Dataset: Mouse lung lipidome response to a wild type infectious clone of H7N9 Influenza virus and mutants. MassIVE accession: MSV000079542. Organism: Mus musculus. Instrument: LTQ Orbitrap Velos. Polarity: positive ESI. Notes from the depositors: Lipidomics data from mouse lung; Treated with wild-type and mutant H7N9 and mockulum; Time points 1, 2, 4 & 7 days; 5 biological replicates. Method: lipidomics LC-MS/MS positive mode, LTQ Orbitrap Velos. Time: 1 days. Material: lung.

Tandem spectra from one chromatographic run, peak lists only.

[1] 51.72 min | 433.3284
289.132 = 10000 | 275.159 = 9175 | 141.104 = 6655 | 127.066 = 5713 | 293.158 = 3110 | 307.170 = 2932 | 320.943 = 2712 | 148.994 = 2263 | 322.942 = 2096 | 99.088 = 1417 | 415.457 = 1086 | 274.331 = 778 | 319.037 = 563 | 416.406 = 385 | 211.013 = 337 | 370.304 = 269 | 388.452 = 240 | 321.788 = 238 | 167.088 = 230 | 239.137 = 215 | 373.364 = 202.

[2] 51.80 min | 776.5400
391.322 = 10000 | 390.343 = 6738 | 392.327 = 5244 | 386.313 = 3298 | 758.658 = 3191 | 387.326 = 2291 | 385.321 = 1776 | 635.648 = 691 | 757.692 = 659 | 607.580 = 511 | 184.034 = 393 | 496.486 = 258.

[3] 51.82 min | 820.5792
184.057 = 10000 | 679.702 = 1455 | 761.596 = 1218 | 802.713 = 1074 | 635.797 = 960 | 760.641 = 805 | 757.841 = 350 | 762.697 = 323 | 678.790 = 292 | 185.134 = 248 | 803.825 = 244 | 651.668 = 235 | 777.697 = 233 | 609.719 = 228 | 637.651 = 228 | 739.800 = 210 | 550.382 = 207.

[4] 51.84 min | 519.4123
502.996 = 10000 | 501.509 = 7041 | 281.030 = 4956 | 474.343 = 1830 | 500.721 = 1721 | 461.406 = 1299 | 473.437 = 906 | 483.332 = 686 | 459.475 = 663 | 264.317 = 590 | 327.966 = 573 | 456.371 = 550 | 477.343 = 520 | 445.393 = 428 | 403.319 = 421 | 297.136 = 391 | 420.289 = 387 | 438.445 = 378 | 282.048 = 361 | 291.243 = 360 | 375.377 = 341 | 221.199 = 337.

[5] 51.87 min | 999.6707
936.581 = 10000 | 967.760 = 1849 | 718.619 = 1617 | 982.153 = 1578 | 686.511 = 1443 | 468.310 = 1172 | 940.252 = 635 | 858.807 = 606 | 954.475 = 558 | 981.473 = 514 | 417.168 = 503 | 795.008 = 461 | 853.979 = 452 | 786.678 = 369 | 903.852 = 361 | 963.626 = 355 | 754.628 = 321 | 896.059 = 306 | 272.187 = 294 | 813.756 = 291 | 769.812 = 281 | 805.629 = 275.

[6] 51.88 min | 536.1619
299.060 = 10000 | 281.050 = 7925 | 149.044 = 5576 | 415.035 = 4634 | 344.975 = 2278 | 359.027 = 1560 | 167.055 = 1232 | 221.083 = 1187 | 223.062 = 1066 | 341.016 = 957 | 326.964 = 615 | 239.094 = 568 | 225.042 = 399 | 147.065 = 396 | 503.104 = 284 | 355.068 = 262.

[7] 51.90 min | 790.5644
605.621 = 10000 | 184.014 = 7734 | 649.631 = 3174 | 550.410 = 1064 | 746.504 = 539 | 606.278 = 509 | 648.583 = 405 | 772.615 = 385 | 732.668 = 383 | 747.583 = 302 | 480.403 = 289.

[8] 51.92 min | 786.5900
184.006 = 10000 | 184.986 = 2314 | 743.468 = 706 | 186.077 = 464.

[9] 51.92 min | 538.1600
149.044 = 10000 | 301.058 = 8901 | 299.060 = 7710 | 283.047 = 6738 | 281.050 = 5752 | 346.973 = 4287 | 300.061 = 3623 | 282.050 = 2808 | 417.033 = 2705 | 151.041 = 2644 | 167.055 = 2294 | 344.974 = 1824 | 361.025 = 1578 | 221.083 = 1365 | 150.043 = 1359 | 345.975 = 1331 | 328.962 = 1187 | 343.014 = 1130 | 223.066 = 950 | 225.044 = 897 | 359.027 = 673 | 239.094 = 634.

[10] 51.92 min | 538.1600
521.122 = 10000 | 505.185 = 4102 | 283.063 = 1362 | 281.086 = 1025 | 282.086 = 620 | 521.738 = 494 | 504.340 = 405.

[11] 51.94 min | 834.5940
184.059 = 10000 | 649.601 = 2732 | 747.646 = 1099 | 590.666 = 1063 | 774.626 = 751 | 776.649 = 679 | 775.661 = 542 | 548.432 = 452 | 816.736 = 439 | 789.717 = 383 | 549.452 = 320 | 627.655 = 289 | 589.682 = 284 | 207.971 = 252 | 788.804 = 216 | 771.781 = 203.

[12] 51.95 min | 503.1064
149.044 = 10000 | 299.060 = 7217 | 281.050 = 5571 | 344.975 = 4561 | 415.035 = 3687 | 167.054 = 2347 | 221.083 = 1838 | 359.027 = 1825 | 264.267 = 1486 | 341.016 = 1179 | 326.964 = 1088 | 239.094 = 1021 | 147.065 = 689 | 265.271 = 266.

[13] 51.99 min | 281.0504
263.172 = 10000 | 221.057 = 4468 | 245.165 = 2583 | 264.113 = 1659 | 235.182 = 1427 | 262.304 = 1103 | 123.053 = 673 | 205.135 = 474 | 225.162 = 414 | 239.117 = 403 | 165.068 = 379 | 139.120 = 362 | 169.134 = 356 | 253.222 = 340 | 97.092 = 338 | 207.206 = 330 | 180.187 = 316 | 195.181 = 315 | 109.104 = 290 | 135.025 = 290 | 182.148 = 289 | 219.210 = 263.

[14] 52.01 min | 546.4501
447.395 = 10000 | 529.433 = 5415 | 528.544 = 3660 | 483.332 = 1070 | 501.419 = 919 | 448.243 = 504 | 465.410 = 500 | 264.211 = 442 | 527.609 = 426 | 511.598 = 410 | 488.422 = 348 | 486.500 = 283 | 441.288 = 244 | 472.467 = 241 | 510.410 = 224 | 351.298 = 217 | 405.128 = 201.

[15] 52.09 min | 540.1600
301.057 = 10000 | 283.047 = 6748 | 149.044 = 6221 | 419.031 = 6035 | 151.041 = 4407 | 303.055 = 4021 | 302.058 = 3179 | 285.044 = 2812 | 299.060 = 2512 | 300.060 = 2377 | 417.033 = 2285 | 284.048 = 2283 | 281.050 = 2061 | 346.972 = 1954 | 418.032 = 1936 | 282.050 = 1781 | 348.970 = 1733 | 150.043 = 1542 | 363.023 = 1334 | 361.024 = 1170 | 169.051 = 1106 | 167.054 = 980.

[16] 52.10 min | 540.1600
523.143 = 10000 | 507.181 = 4417 | 283.090 = 1096 | 285.058 = 598 | 284.083 = 482 | 523.878 = 377 | 282.099 = 314 | 506.335 = 293 | 281.091 = 266.

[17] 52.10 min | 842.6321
184.072 = 10000 | 305.979 = 3652 | 657.572 = 2661 | 659.510 = 622 | 146.981 = 591 | 104.107 = 494 | 109.101 = 458 | 701.541 = 449 | 351.849 = 438 | 339.278 = 436 | 129.873 = 408 | 281.079 = 407 | 368.969 = 388 | 661.456 = 387 | 184.818 = 383 | 678.727 = 380 | 174.019 = 375.

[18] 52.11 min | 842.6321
657.678 = 10000 | 784.676 = 7759 | 783.674 = 1927 | 656.680 = 1649 | 701.619 = 1327 | 824.777 = 1119 | 655.697 = 944 | 305.949 = 734 | 782.696 = 441 | 658.407 = 342 | 659.581 = 239 | 184.113 = 224 | 744.754 = 206.

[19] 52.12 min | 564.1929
546.550 = 10000 | 545.515 = 5008 | 547.471 = 4106 | 423.254 = 3657 | 346.298 = 2409 | 519.367 = 2207 | 504.504 = 1406 | 424.184 = 1230 | 518.695 = 1217 | 251.252 = 1189 | 508.369 = 1099 | 502.598 = 1088 | 260.195 = 881 | 506.253 = 879 | 488.459 = 841 | 521.352 = 814 | 253.237 = 813 | 501.441 = 760 | 264.137 = 754 | 135.052 = 727 | 447.454 = 686 | 464.535 = 676.

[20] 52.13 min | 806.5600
747.606 = 10000 | 623.605 = 1956 | 184.029 = 1299 | 746.892 = 956 | 748.588 = 708.

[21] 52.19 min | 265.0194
247.213 = 10000 | 229.230 = 1901 | 123.129 = 1565 | 248.059 = 945 | 181.102 = 807 | 149.197 = 795 | 221.283 = 775 | 109.100 = 763 | 133.045 = 756 | 189.183 = 750 | 183.165 = 615 | 137.117 = 612 | 163.162 = 559 | 237.263 = 552 | 135.130 = 487 | 127.162 = 452 | 141.131 = 442 | 153.183 = 433 | 209.057 = 401 | 205.196 = 386 | 154.964 = 342 | 131.169 = 325.

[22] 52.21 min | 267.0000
211.147 = 10000 | 197.131 = 6440 | 95.085 = 5371 | 109.101 = 5195.

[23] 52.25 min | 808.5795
184.010 = 10000 | 748.586 = 2883 | 749.562 = 1282 | 624.599 = 486 | 747.616 = 293 | 625.568 = 250 | 623.604 = 208.

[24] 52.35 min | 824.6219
766.629 = 10000 | 183.996 = 5293 | 765.546 = 3691 | 806.660 = 2871 | 639.685 = 1793 | 764.578 = 1754 | 261.987 = 886 | 743.836 = 837 | 464.318 = 772 | 767.323 = 742 | 742.736 = 712 | 185.044 = 692 | 761.584 = 682 | 807.700 = 600 | 683.591 = 536 | 611.595 = 478 | 725.554 = 444 | 788.611 = 424 | 463.433 = 347 | 689.583 = 344 | 789.712 = 334 | 186.052 = 332.

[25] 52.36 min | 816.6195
631.616 = 10000 | 183.997 = 7822 | 756.576 = 4197 | 757.569 = 3840 | 798.663 = 3308 | 758.634 = 2517 | 675.686 = 1395 | 630.804 = 1010 | 550.422 = 558 | 797.724 = 503 | 674.748 = 474 | 632.544 = 419 | 755.507 = 414 | 773.598 = 401 | 629.673 = 374 | 184.914 = 308 | 799.650 = 259 | 780.679 = 221 | 633.557 = 214.

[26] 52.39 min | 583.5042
279.251 = 10000 | 565.550 = 2852 | 269.206 = 1833 | 491.519 = 1746 | 509.522 = 1159 | 285.248 = 1146 | 203.202 = 975 | 277.337 = 712 | 267.292 = 652 | 287.303 = 552 | 261.243 = 513 | 305.325 = 503 | 297.366 = 496 | 538.574 = 494 | 201.197 = 492 | 271.193 = 489 | 187.147 = 477 | 547.677 = 416 | 523.500 = 413 | 135.103 = 405 | 280.038 = 385 | 525.415 = 354.

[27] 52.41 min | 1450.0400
692.772 = 10000 | 758.679 = 6621 | 717.686 = 5083 | 716.712 = 4653 | 718.731 = 3694 | 733.638 = 3472 | 732.774 = 3037 | 1374.247 = 2181 | 719.388 = 2064 | 731.757 = 2002 | 734.617 = 1792 | 748.949 = 1698 | 1390.942 = 1658 | 1251.239 = 1378 | 915.734 = 1085 | 772.730 = 993 | 454.345 = 983 | 1301.121 = 923 | 725.605 = 830 | 972.102 = 753 | 1093.770 = 753 | 674.535 = 612.

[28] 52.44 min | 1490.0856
758.636 = 10000 | 732.562 = 7417 | 784.645 = 5977 | 706.656 = 3357 | 746.685 = 1362 | 1431.201 = 1158 | 941.751 = 883 | 772.610 = 798 | 759.751 = 739 | 720.695 = 675 | 798.764 = 596 | 915.822 = 573 | 942.710 = 532 | 769.689 = 454 | 967.863 = 414 | 785.719 = 397 | 707.601 = 285 | 773.521 = 239 | 733.509 = 218 | 721.609 = 215 | 693.634 = 201 | 747.757 = 200.

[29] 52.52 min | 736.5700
184.072 = 10000 | 185.076 = 2469 | 186.077 = 1047 | 124.999 = 284.

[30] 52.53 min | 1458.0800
184.072 = 10000 | 1297.743 = 2710 | 1262.938 = 1058 | 451.350 = 677 | 666.310 = 652 | 365.407 = 649 | 593.697 = 625 | 725.755 = 620 | 620.270 = 618 | 450.201 = 614 | 1149.949 = 598 | 409.782 = 594 | 338.290 = 591 | 369.283 = 591 | 654.725 = 584 | 942.481 = 581 | 646.065 = 580 | 951.278 = 577 | 725.039 = 567 | 391.239 = 538 | 95.000 = 504 | 1075.248 = 498.

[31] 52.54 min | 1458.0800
692.660 = 10000 | 766.661 = 5215 | 742.726 = 1819 | 949.736 = 1488 | 768.644 = 1454 | 780.727 = 1394 | 721.844 = 1289 | 706.752 = 954 | 777.737 = 929 | 716.524 = 912 | 1399.244 = 803 | 773.608 = 767 | 737.847 = 682 | 738.841 = 547 | 690.531 = 421 | 1202.184 = 403 | 736.799 = 374 | 717.670 = 358 | 735.649 = 334 | 769.939 = 271 | 949.073 = 269 | 873.611 = 265.

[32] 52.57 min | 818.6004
184.032 = 10000 | 759.578 = 2983 | 677.592 = 2150 | 633.757 = 1049 | 758.620 = 726 | 635.563 = 566 | 800.772 = 398.

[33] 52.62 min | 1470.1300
735.673 = 10000 | 734.699 = 6479 | 736.652 = 5376 | 749.693 = 1437 | 748.780 = 847 | 750.681 = 829 | 1411.297 = 593 | 918.750 = 581 | 919.789 = 426 | 917.725 = 371.

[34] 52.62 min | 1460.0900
692.729 = 10000 | 768.849 = 6519 | 717.701 = 2725 | 757.055 = 2683 | 706.681 = 2524 | 742.714 = 2329 | 718.608 = 1624 | 951.874 = 1543 | 749.923 = 1511 | 734.806 = 1388 | 782.744 = 1383 | 901.885 = 1125 | 1401.002 = 1113 | 767.572 = 997 | 716.785 = 983 | 744.959 = 854 | 875.888 = 853 | 697.687 = 786 | 839.696 = 718 | 694.758 = 489 | 770.828 = 448 | 926.011 = 392.

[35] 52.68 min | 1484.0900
750.693 = 10000 | 734.694 = 7578 | 748.693 = 7329 | 718.613 = 5537 | 749.706 = 5439 | 735.696 = 4751 | 768.669 = 4578 | 716.704 = 4202 | 766.652 = 3335 | 737.802 = 2520 | 736.693 = 1995 | 747.698 = 1912 | 746.862 = 1487 | 767.638 = 1476 | 730.731 = 1426 | 782.794 = 1401 | 1425.458 = 1390 | 763.787 = 1216 | 780.727 = 1051 | 781.680 = 969 | 792.551 = 872 | 731.645 = 858.

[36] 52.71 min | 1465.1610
917.737 = 10000 | 734.691 = 6777 | 731.731 = 5864 | 748.738 = 818 | 734.042 = 367 | 745.747 = 293 | 735.355 = 287 | 914.767 = 201.

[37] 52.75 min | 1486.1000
768.796 = 10000 | 1119.235 = 6216 | 751.756 = 6040 | 734.657 = 5635 | 752.636 = 5308 | 718.760 = 5264 | 736.740 = 4480 | 766.675 = 3518 | 782.763 = 2820 | 750.655 = 2515 | 769.671 = 2261 | 735.618 = 2227 | 717.932 = 1803 | 901.859 = 1757 | 1427.274 = 1559 | 1121.222 = 1500 | 720.663 = 1256 | 1120.519 = 1244 | 719.829 = 1210 | 753.684 = 1130 | 807.497 = 963 | 951.705 = 959.

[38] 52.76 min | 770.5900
183.979 = 10000 | 184.964 = 2369 | 727.547 = 1339 | 711.577 = 1097 | 185.993 = 905 | 629.647 = 335 | 710.549 = 221.

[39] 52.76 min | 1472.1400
184.072 = 10000 | 185.076 = 2219 | 186.077 = 1190 | 124.999 = 770 | 98.984 = 348.

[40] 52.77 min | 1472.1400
736.681 = 10000 | 735.678 = 7212 | 737.666 = 6270 | 738.628 = 2371 | 734.706 = 2231 | 750.683 = 1356 | 749.719 = 1173 | 751.774 = 968 | 1413.230 = 742 | 748.762 = 452 | 919.854 = 437 | 920.814 = 296 | 752.838 = 289 | 918.972 = 253 | 921.804 = 226.

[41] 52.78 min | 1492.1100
758.667 = 10000 | 734.660 = 7031 | 757.691 = 4238 | 756.680 = 2417 | 748.704 = 1309 | 772.735 = 936 | 698.607 = 659 | 574.649 = 654 | 749.772 = 511 | 1433.301 = 506 | 941.793 = 467 | 697.584 = 454 | 573.639 = 429 | 917.823 = 370 | 699.687 = 330 | 575.589 = 296 | 735.729 = 275 | 759.690 = 268 | 750.734 = 231.

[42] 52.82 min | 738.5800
184.072 = 10000 | 186.077 = 4756 | 185.076 = 4409 | 187.080 = 1137 | 124.999 = 340 | 188.081 = 204.

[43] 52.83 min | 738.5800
183.986 = 10000 | 185.999 = 5117 | 185.002 = 4932 | 679.552 = 1932 | 187.071 = 1261 | 188.086 = 266.

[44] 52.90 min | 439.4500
421.387 = 10000 | 422.311 = 4702 | 371.097 = 2312 | 295.249 = 2209 | 123.136 = 1847 | 312.125 = 1803 | 325.092 = 1666 | 229.219 = 1494 | 377.459 = 1418 | 397.311 = 1234 | 228.166 = 1224 | 321.383 = 944 | 384.287 = 925 | 300.950 = 903 | 182.234 = 887 | 379.412 = 878 | 309.351 = 863 | 383.183 = 810 | 275.120 = 793 | 341.705 = 742 | 209.085 = 600 | 403.212 = 593.

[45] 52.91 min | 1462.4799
731.663 = 10000 | 914.747 = 6587 | 728.628 = 2793 | 734.599 = 2477 | 756.667 = 1726 | 1094.374 = 1194 | 718.783 = 1064 | 732.661 = 913 | 545.480 = 884 | 720.757 = 844 | 1374.074 = 829 | 772.850 = 760 | 759.820 = 732 | 704.686 = 597 | 496.540 = 566 | 746.759 = 559 | 1403.238 = 552 | 543.779 = 538 | 940.505 = 533 | 1313.950 = 527 | 860.426 = 476 | 665.707 = 469.

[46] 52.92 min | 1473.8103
736.683 = 10000 | 737.684 = 9658 | 735.716 = 5249 | 738.800 = 5068 | 734.683 = 1686 | 751.672 = 1656 | 750.657 = 1537 | 739.667 = 1500 | 1414.377 = 1395 | 752.688 = 1384 | 749.739 = 750 | 920.854 = 717 | 921.786 = 544 | 919.827 = 467 | 748.771 = 352 | 918.863 = 310 | 740.775 = 283 | 1289.126 = 267 | 1415.278 = 244 | 1413.170 = 241 | 922.815 = 215 | 823.939 = 209.

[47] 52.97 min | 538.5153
520.544 = 10000 | 521.195 = 5029 | 505.144 = 2052 | 281.007 = 634 | 283.018 = 634 | 184.046 = 468 | 522.269 = 438 | 506.232 = 202.

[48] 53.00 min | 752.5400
391.278 = 10000 | 734.701 = 8291 | 392.287 = 5581 | 365.291 = 5479 | 390.290 = 5430 | 364.263 = 4441 | 366.350 = 2751 | 389.345 = 2435 | 388.302 = 2363 | 611.631 = 2357 | 362.286 = 2303 | 363.276 = 1599 | 387.341 = 1538 | 361.350 = 1315 | 184.036 = 1235 | 693.563 = 833 | 583.647 = 709 | 478.419 = 459 | 185.024 = 436 | 735.633 = 400 | 624.030 = 391 | 610.895 = 365.

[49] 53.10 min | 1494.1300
760.655 = 10000 | 734.654 = 9312 | 759.676 = 2019 | 735.679 = 1740 | 774.684 = 1416 | 748.766 = 1362 | 758.671 = 1176 | 736.649 = 771 | 1435.228 = 667 | 917.731 = 632 | 943.815 = 593 | 757.658 = 390 | 773.851 = 248 | 749.676 = 222.

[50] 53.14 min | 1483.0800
749.637 = 10000 | 748.693 = 8750 | 735.776 = 5259 | 734.741 = 4905 | 736.786 = 1965 | 747.772 = 1669 | 1424.352 = 1270 | 762.855 = 837 | 918.714 = 820 | 1423.571 = 696 | 763.750 = 634 | 917.687 = 633 | 761.986 = 600 | 752.005 = 590 | 932.727 = 573 | 750.608 = 560 | 746.716 = 511 | 931.734 = 498 | 737.809 = 416 | 1231.478 = 343 | 1116.448 = 340 | 566.702 = 338.

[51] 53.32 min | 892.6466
707.661 = 10000 | 834.703 = 6772 | 874.774 = 6128 | 832.839 = 2417 | 793.921 = 2416 | 756.693 = 2123 | 705.658 = 1503 | 810.601 = 1426 | 875.663 = 1371 | 643.494 = 1230 | 836.553 = 1212 | 720.673 = 1176 | 829.849 = 1142 | 757.432 = 1094 | 746.730 = 1094 | 568.704 = 961 | 734.856 = 952 | 651.669 = 951 | 636.492 = 939 | 751.715 = 916 | 339.396 = 880 | 748.727 = 838.

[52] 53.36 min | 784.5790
184.040 = 10000 | 724.611 = 7480 | 725.592 = 3042 | 600.584 = 1168 | 723.618 = 854 | 601.590 = 453 | 599.650 = 316 | 741.542 = 231 | 185.035 = 216.

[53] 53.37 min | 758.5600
698.567 = 10000 | 699.491 = 4824 | 184.011 = 2576 | 574.556 = 1263 | 697.629 = 885 | 575.566 = 599 | 573.564 = 253 | 700.236 = 222.

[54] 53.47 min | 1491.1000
757.662 = 10000 | 756.691 = 8267 | 698.666 = 1669 | 697.646 = 1665 | 573.593 = 1232 | 574.549 = 1184 | 917.764 = 1161 | 748.648 = 1053 | 749.768 = 983 | 734.665 = 881 | 943.766 = 851 | 760.796 = 491 | 551.624 = 353 | 731.830 = 277 | 758.678 = 265 | 1432.184 = 260.

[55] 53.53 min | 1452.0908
718.620 = 10000 | 734.649 = 6606 | 717.816 = 1301 | 760.700 = 1141 | 748.736 = 1135 | 732.607 = 901 | 917.849 = 867 | 1393.245 = 810 | 735.719 = 663 | 692.690 = 462 | 736.842 = 447 | 719.889 = 412 | 716.669 = 405 | 749.611 = 284 | 706.573 = 270 | 901.738 = 226 | 731.631 = 210.

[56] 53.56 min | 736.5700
184.072 = 10000 | 185.076 = 2505 | 186.077 = 1039 | 124.999 = 297.

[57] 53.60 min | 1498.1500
184.072 = 10000 | 185.076 = 1914 | 186.077 = 1055 | 124.999 = 401 | 1297.280 = 216.

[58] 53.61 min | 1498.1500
762.676 = 10000 | 736.678 = 8779 | 763.684 = 7354 | 735.674 = 7334 | 737.667 = 6733 | 761.681 = 6636 | 760.663 = 2729 | 764.669 = 2593 | 734.683 = 2585 | 738.762 = 2052 | 777.831 = 1854 | 1439.323 = 1691 | 776.724 = 1296 | 750.686 = 1292 | 775.797 = 1204 | 751.700 = 1104 | 749.678 = 975 | 946.753 = 731 | 1438.085 = 603 | 920.828 = 555 | 919.886 = 490 | 1130.835 = 487.

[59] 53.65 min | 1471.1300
735.666 = 10000 | 736.662 = 9185 | 734.641 = 4119 | 737.637 = 3774 | 750.676 = 1362 | 749.679 = 1236 | 919.826 = 898 | 1412.217 = 675 | 751.674 = 665 | 748.717 = 641 | 918.753 = 520 | 920.722 = 412 | 1411.275 = 213.

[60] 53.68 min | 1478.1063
744.625 = 10000 | 734.749 = 4514 | 718.621 = 2321 | 760.717 = 1599 | 748.644 = 930 | 917.817 = 811 | 1419.270 = 669 | 758.806 = 624 | 732.784 = 504 | 774.762 = 334 | 761.776 = 295 | 819.834 = 216 | 735.662 = 215 | 734.049 = 211 | 927.735 = 205.

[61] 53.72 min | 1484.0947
751.644 = 10000 | 750.641 = 9692 | 735.809 = 5122 | 934.924 = 4368 | 734.688 = 4343 | 749.697 = 3213 | 748.635 = 1992 | 651.750 = 1615 | 736.813 = 1606 | 719.847 = 1588 | 1156.085 = 1354 | 816.790 = 1166 | 920.107 = 1131 | 763.598 = 1107 | 918.529 = 1017 | 782.804 = 1001 | 906.682 = 960 | 1198.956 = 955 | 899.846 = 882 | 1467.386 = 868 | 722.576 = 827 | 1426.136 = 756.

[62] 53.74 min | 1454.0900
720.760 = 10000 | 734.693 = 9194 | 719.755 = 2092 | 748.842 = 2069 | 735.690 = 1670 | 718.704 = 1584 | 1395.105 = 1017 | 693.725 = 993 | 736.531 = 916 | 917.724 = 651 | 903.841 = 645 | 760.753 = 380 | 775.678 = 295 | 1436.242 = 288 | 750.009 = 287 | 902.684 = 260 | 750.711 = 202.

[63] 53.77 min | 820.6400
679.649 = 10000 | 184.001 = 6655 | 762.795 = 5547 | 651.666 = 4297 | 761.695 = 1718 | 802.729 = 1565 | 749.783 = 1312 | 678.729 = 1240 | 635.620 = 1020 | 564.314 = 980 | 677.769 = 611 | 478.498 = 570 | 760.930 = 483 | 782.828 = 445 | 748.853 = 367 | 803.666 = 316 | 535.441 = 279 | 757.764 = 258 | 680.474 = 236 | 801.743 = 234 | 763.919 = 222 | 508.500 = 202.
